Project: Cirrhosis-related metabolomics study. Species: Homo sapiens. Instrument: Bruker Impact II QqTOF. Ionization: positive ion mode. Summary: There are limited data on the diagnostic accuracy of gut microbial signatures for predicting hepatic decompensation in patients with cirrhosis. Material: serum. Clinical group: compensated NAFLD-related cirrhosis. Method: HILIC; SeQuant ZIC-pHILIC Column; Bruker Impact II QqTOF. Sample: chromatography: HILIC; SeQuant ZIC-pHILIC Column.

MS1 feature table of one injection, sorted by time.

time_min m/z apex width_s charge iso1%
5.07 770.039 5.2e2 15 - -
5.07 706.494 4.8e2 29 - -
5.11 253.128 1.7e3 20 - -
5.11 116.071 1.6e3 52 - -
5.11 145.050 1.1e3 20 - -
5.11 667.263 1.1e3 18 - -
5.11 539.112 9.3e2 20 - -
5.16 558.292 1.3e3 20 - -
5.16 763.195 6.9e2 20 - -
5.16 760.202 5.8e2 32 - -
5.16 687.812 4.7e2 23 - -
5.21 229.143 1.3e3 23 - -
5.21 247.153 1.2e3 18 - -
5.21 734.512 9.7e2 56 - -
5.21 211.134 9.6e2 18 - -
5.21 187.097 9.4e2 43 - -
5.21 796.448 7.9e2 43 - -
5.21 141.091 6.2e2 23 - -
5.26 156.110 1.3e3 26 - -
5.26 159.048 1.2e3 36 - -
5.26 835.580 1.1e3 27 - -
5.26 711.996 9.2e2 73 - -
5.26 722.000 9.1e2 30 - -
5.26 758.362 7.9e2 23 - -
5.26 757.867 7.8e2 24 3 139
5.26 707.330 7.1e2 47 - -
5.26 493.300 6.3e2 21 - -
5.26 705.487 6.0e2 49 - -
5.31 301.118 1.9e3 44 - -
5.31 87.044 1.7e3 12 - -
5.31 171.065 1.7e3 18 - -
5.31 206.103 1.5e3 18 - -
5.31 450.321 1.1e3 18 - -
5.31 319.128 1.0e3 26 - -
5.31 692.480 1.0e3 33 - -
5.31 792.755 7.4e2 15 - -
5.36 233.096 1.3e3 47 - -
5.36 740.506 1.2e3 30 - -
5.36 746.018 1.1e3 27 2 121
5.36 734.012 1.1e3 30 - -
5.36 727.002 9.7e2 29 - -
5.36 795.351 9.4e2 27 - -
5.36 827.573 9.4e2 47 - -
5.36 762.862 7.6e2 21 2 139
5.36 690.149 7.2e2 46 - -
5.41 129.066 2.5e3 21 - -
5.41 812.562 1.6e3 27 - -
5.41 765.533 1.6e3 44 2 70
5.41 839.574 1.5e3 24 - -
5.41 736.343 1.4e3 33 - -
5.41 736.511 1.3e3 33 - -
5.41 704.496 1.2e3 27 3 69
5.41 819.562 1.2e3 21 - -
5.41 726.505 1.1e3 39 3 85
5.41 729.172 1.1e3 44 3 109
5.41 794.552 1.1e3 24 - -
5.41 775.205 1.1e3 33 3 161
5.41 760.693 1.1e3 38 3 97
5.41 726.346 1.0e3 24 3 92
5.41 841.583 1.0e3 35 - -
5.41 716.500 1.0e3 41 3 79
5.41 728.505 1.0e3 50 - -
5.41 753.192 1.0e3 47 3 126
5.41 812.964 9.8e2 18 - -
5.41 750.853 9.5e2 24 3 92
5.41 675.470 9.2e2 39 - -
5.41 770.365 8.9e2 41 2 84
5.41 753.357 8.9e2 41 3 109
5.41 733.847 8.7e2 33 3 132
5.41 739.175 8.4e2 38 - -
5.41 945.653 8.2e2 26 - -
5.41 702.327 8.1e2 35 - -
5.41 795.749 7.8e2 27 - -
5.41 711.831 7.7e2 41 - -
5.41 775.037 7.7e2 41 3 95
5.46 724.337 1.5e3 33 - -
5.46 812.613 1.4e3 27 - -
5.46 894.615 1.4e3 21 - -
5.46 818.569 1.4e3 33 - -
5.46 785.044 1.4e3 30 - -
5.46 780.042 1.3e3 27 - -
5.46 772.536 1.3e3 38 3 77
5.46 719.333 1.3e3 36 - -
5.46 741.182 1.3e3 30 - -
5.46 862.595 1.2e3 30 - -
5.46 833.179 1.2e3 24 - -
5.46 738.513 1.2e3 36 2 68
5.46 847.587 1.1e3 24 - -
5.46 798.556 1.1e3 24 - -
5.46 787.542 1.1e3 27 - -
5.46 757.526 1.1e3 36 2 78
5.46 694.984 1.1e3 33 - -
5.46 712.490 1.0e3 15 - -
5.46 724.504 9.9e2 36 - -
5.46 765.699 9.8e2 27 3 112
5.46 780.206 9.7e2 12 3 222
5.46 778.533 9.6e2 24 - -
5.46 709.493 9.5e2 33 - -
5.46 906.623 9.5e2 33 - -
5.46 782.878 9.4e2 21 - -
